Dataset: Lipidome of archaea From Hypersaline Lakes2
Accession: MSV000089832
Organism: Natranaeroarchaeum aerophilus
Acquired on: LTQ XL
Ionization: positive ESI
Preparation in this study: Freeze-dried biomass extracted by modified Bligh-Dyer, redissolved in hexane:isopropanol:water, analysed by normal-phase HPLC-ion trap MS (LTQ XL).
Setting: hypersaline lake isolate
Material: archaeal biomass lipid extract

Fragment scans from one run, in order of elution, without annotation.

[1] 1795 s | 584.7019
m/z,RA
133.0502,27
176.9470,26
199.1348,18
221.0545,41
242.9817,17
252.2148,8
265.1545,15
272.9315,6
273.7035,31
308.9518,15
316.9038,6
317.6584,6
333.7009,27
341.0823,24
352.9345,10
355.7004,83
384.9938,37
386.0709,7
396.9476,11
399.4351,16
400.2231,11
419.2336,8
428.0033,8
436.7162,7
443.6619,9
447.1911,7
450.0943,47
450.8301,24
459.2465,100
531.8564,7
540.7522,45
547.1219,6
562.7842,43
564.2921,11
576.0512,14
576.8270,10

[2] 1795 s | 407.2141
m/z,RA
360.0915,100
361.1694,27
362.3058,3
388.9878,2
405.1801,1

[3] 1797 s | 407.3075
m/z,RA
360.1641,100
361.1448,27
362.2075,3
388.9226,2
404.9831,2

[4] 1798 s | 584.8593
m/z,RA
133.0450,13
177.0441,11
199.0681,8
221.0555,13
242.9789,6
252.2160,3
264.9489,7
286.9598,3
297.1711,3
309.0760,6
317.2900,5
333.7162,9
339.8321,5
341.0383,12
353.0385,6
356.2814,9
378.3213,8
385.0617,14
386.1390,3
399.7258,12
414.8242,4
421.4965,6
436.8541,3
450.1890,32
451.1176,3
458.7907,100
459.6577,8
460.3122,3
464.1236,3
487.4611,2
508.2232,3
531.8823,3
540.8846,15
562.7509,15
564.0186,5
575.9486,9

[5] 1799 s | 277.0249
m/z,RA
81.8749,2
129.0504,4
164.9855,3
198.9382,13
217.0174,100
259.0074,16
260.0371,6

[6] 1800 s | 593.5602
m/z,RA
133.0464,1
221.0011,1
251.7143,2
295.7444,1
309.2010,6
310.2606,2
327.2484,1
377.8037,3
385.1874,1
399.6833,2
421.6714,1
450.2881,1
458.7655,13
459.7750,2
540.8666,3
562.7725,2
574.0438,1
575.2741,3
576.3349,3
584.6876,100
585.3466,58
586.2740,4
587.0508,1
591.0990,2

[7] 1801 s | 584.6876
m/z,RA
133.1089,11
177.0806,15
199.1665,9
221.0724,21
243.1320,8
264.9392,8
274.1210,6
309.0760,4
317.6956,4
333.6958,14
340.0338,2
341.1621,11
353.1058,4
355.7279,35
356.8157,3
377.7226,28
385.0588,13
386.1564,5
400.2458,6
414.6629,4
421.4984,5
436.8675,3
443.3449,4
444.0617,3
450.2381,40
458.7774,100
459.8277,8
463.8876,3
519.4722,2
540.8350,22
541.7011,3
546.9005,2
562.5555,16
563.3777,8
564.1039,4
576.4671,9

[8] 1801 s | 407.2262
m/z,RA
360.1284,100
361.1668,26
362.2003,3
388.9920,2
405.1205,1

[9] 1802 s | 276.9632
m/z,RA
95.1323,5
199.0602,27
217.0064,100
219.1808,3
233.8212,3
259.0278,12

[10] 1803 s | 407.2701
m/z,RA
360.1195,100
361.1710,26
362.2198,4
388.9435,2
405.0708,2

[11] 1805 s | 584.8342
m/z,RA
133.1583,6
177.1190,10
199.0541,3
221.0848,14
239.1427,3
243.1552,8
252.8663,3
265.0077,11
282.3168,3
297.1387,3
308.9271,4
333.8434,14
341.0918,7
352.9845,3
355.4022,20
356.2460,9
361.0473,2
377.7939,13
383.8078,2
385.0597,12
386.1050,3
397.1497,2
399.7245,7
421.4249,6
422.0317,2
444.0949,3
450.2659,25
458.7590,100
516.8781,2
531.7141,2
540.7431,13
541.8888,2
560.9578,3
562.9024,15
564.0953,11
576.1236,7

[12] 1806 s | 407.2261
m/z,RA
360.1684,100
361.1787,24
362.1297,4
388.9227,2
405.0634,2

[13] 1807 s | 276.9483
m/z,RA
95.1161,4
198.9460,25
217.0485,100
218.0060,4
219.1554,3
259.0576,19

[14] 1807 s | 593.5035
m/z,RA
133.0984,1
177.0895,1
221.0655,1
295.3455,1
309.2286,9
310.2746,3
327.2689,1
341.2083,1
355.7546,3
368.1823,2
384.9948,2
399.3171,2
443.6696,1
450.0628,1
450.7912,1
458.8074,13
540.8249,2
546.0494,1
546.9186,2
574.1345,2
575.2709,4
576.1365,3
577.0071,2
584.6707,100
585.3980,73
591.1309,3

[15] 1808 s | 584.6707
m/z,RA
133.1262,9
177.0730,9
199.0835,5
220.9092,12
230.1307,3
242.8940,7
265.0709,7
309.0493,5
341.0501,12
342.1467,2
356.2954,5
361.6502,3
378.3495,4
385.3622,7
403.2174,2
405.7985,4
421.3973,5
422.2135,3
427.4756,2
428.3938,4
437.0421,3
447.1497,3
450.0013,15
450.7094,8
458.8029,100
459.6791,6
465.7418,3
487.5933,2
508.1993,3
520.2275,2
531.8680,6
540.7206,13
541.3763,2
562.9294,19
564.2953,4
576.0455,7

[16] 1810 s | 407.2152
m/z,RA
360.1187,100
361.1730,27
362.1689,3
363.1233,1
388.9687,2
405.0385,1

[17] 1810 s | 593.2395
m/z,RA
177.1602,1
209.1180,1
220.9609,1
277.0460,2
309.1924,9
310.2974,4
327.3076,2
377.8470,4
379.0272,1
380.9339,1
385.1363,1
399.3660,2
400.1903,3
421.4450,1
443.8427,2
450.0809,1
458.7558,12
459.6634,2
531.6614,2
540.8035,2
546.1091,1
547.1008,2
547.9742,1
562.9872,2
564.0223,1
572.9765,2
574.0969,3
575.1107,3
575.9861,4
577.0187,4
584.6067,100
585.2082,55
585.8084,20
586.7878,1
591.3287,3

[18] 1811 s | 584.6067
m/z,RA
133.1045,13
161.1394,2
177.0918,6
199.2173,6
220.9767,16
223.1246,3
242.9980,4
264.9807,6
296.1129,4
308.8223,3
334.3064,4
341.1023,13
352.9385,4
356.2374,11
377.8321,19
385.0916,12
386.0834,3
397.2303,4
399.4839,10
400.2482,4
403.2673,2
406.0362,3
414.9633,3
421.7002,6
436.7687,3
450.2607,23
458.7508,100
465.5602,3
520.5695,2
532.0102,4
540.6837,17
541.3461,3
562.7806,10
564.2711,5
575.8583,8
576.9344,2

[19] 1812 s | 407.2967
m/z,RA
360.1065,100
361.1179,27
362.2068,4
388.9481,2

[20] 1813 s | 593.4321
m/z,RA
207.8700,1
265.1815,1
276.9915,2
295.3433,1
309.1626,12
310.2514,3
327.1645,4
328.2713,1
339.3185,1
355.7272,2
368.2379,3
377.8893,2
379.0713,1
380.8949,2
384.7163,2
397.0415,1
399.7869,2
421.3819,2
458.8643,11
459.6990,2
487.4308,1
540.7355,2
546.0473,2
547.0253,2
557.0114,1
562.5853,1
563.2440,2
572.9901,2
574.1514,2
575.2422,5
576.2982,4
577.0668,2
584.6970,100
585.3406,61
586.2719,4
591.1660,4

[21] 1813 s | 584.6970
m/z,RA
133.0956,10
177.0392,7
221.1640,10
230.1449,2
242.9295,3
252.2191,2
265.0931,5
309.1785,4
326.0161,2
334.1636,8
341.1479,7
352.9191,2
356.2009,6
361.0126,2
361.9879,2
377.4337,7
378.0725,3
385.1614,11
396.9865,6
399.7744,12
405.6969,2
428.9191,2
436.9029,4
450.1853,15
451.5466,3
458.7813,100
510.4606,2
519.9308,2
531.6632,3
540.7305,11
547.0346,2
554.0402,2
560.9602,2
562.8879,12
564.1214,5
576.2723,15

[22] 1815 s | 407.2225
m/z,RA
360.1342,100
361.1240,25
362.1967,5
388.8650,2
391.0351,1
405.1402,1

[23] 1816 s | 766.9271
m/z,RA
338.2177,51
382.0483,2
383.4524,10
384.1618,100
406.2241,4
407.2120,1
495.2734,3
523.3396,2
748.6449,4
749.8022,1
765.2230,3

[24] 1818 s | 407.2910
m/z,RA
360.1508,100
361.2447,26
362.1958,3
389.0005,2
405.1995,2

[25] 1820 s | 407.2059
m/z,RA
360.2080,100
361.1623,21
362.1679,3
388.7628,2

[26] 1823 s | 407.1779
m/z,RA
342.1598,1
360.1140,100
361.0759,27
362.1946,5
388.9159,2

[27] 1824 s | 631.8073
m/z,RA
207.0302,1
217.0413,5
246.9344,1
248.9566,58
277.0015,14
291.1127,2
378.2620,6
406.2013,100
419.0042,1
584.7459,1
596.9164,2
612.9301,3
613.8835,1
615.1116,2
621.4689,1
630.2087,1

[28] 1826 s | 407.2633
m/z,RA
360.1488,100
361.1984,27
362.2353,3
388.9292,2
405.1076,2

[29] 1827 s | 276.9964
m/z,RA
199.0762,19
216.9256,100
258.9977,20

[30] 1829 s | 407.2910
m/z,RA
360.1738,100
361.1798,26
362.2078,3
388.9019,1

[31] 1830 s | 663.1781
m/z,RA
551.1285,16
552.1565,2
607.1260,100
608.1351,12

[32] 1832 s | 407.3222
m/z,RA
360.1825,100
361.1667,25
362.1571,3
388.9626,2
405.2378,1

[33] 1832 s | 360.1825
m/z,RA
263.0594,32
286.9591,14
304.9725,66
319.1006,33
342.9772,100
358.1112,24

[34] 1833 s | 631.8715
m/z,RA
207.0552,2
216.9755,4
247.0450,1
248.9693,61
263.1225,1
277.0868,14
291.0574,2
378.1278,9
405.0227,1
406.1739,100
407.0022,1
584.6235,1
611.9032,1
612.8547,2
614.0938,2
615.0284,2
621.1832,2
630.0772,2

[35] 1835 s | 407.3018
m/z,RA
360.2010,100
361.1776,23
362.2074,4
363.2366,1
388.9309,2
391.0983,1

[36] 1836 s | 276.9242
m/z,RA
123.1612,4
199.0297,13
216.8734,100
221.1477,1
231.2012,2
259.0380,8

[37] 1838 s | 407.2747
m/z,RA
360.1067,100
361.1310,27
362.2032,3
363.1438,1
388.9036,2
405.1129,1

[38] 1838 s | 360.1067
m/z,RA
286.8119,17
304.2014,23
314.7571,18
318.8923,32
320.0272,12
330.7794,14
342.6895,100
343.7875,13

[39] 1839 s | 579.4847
m/z,RA
295.3301,1
385.3784,1
450.0163,1
458.8636,11
500.2256,2
517.3969,2
518.1589,1
526.7806,1
528.8803,1
532.9217,2
533.8467,1
542.9105,1
559.9576,2
560.7786,4
561.7429,4
562.4653,1
563.1234,3
570.5708,100
571.3908,82
577.1435,4

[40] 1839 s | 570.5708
m/z,RA
133.0622,14
177.0307,12
199.2050,8
221.0106,15
243.0098,5
264.9491,7
269.1527,3
309.0160,6
313.0121,12
320.2508,5
342.3194,10
352.9749,4
357.0469,12
358.0447,5
363.6823,21
364.7116,4
385.7044,19
392.1307,2
397.1376,2
405.8280,3
407.7317,8
414.7412,3
419.3925,5
450.0300,18
450.6861,11
452.0735,4
458.7429,100
460.6870,2
504.9074,2
517.6739,2
526.7886,25
527.8201,2
547.2485,6
548.8195,16
562.2197,10
564.2196,4
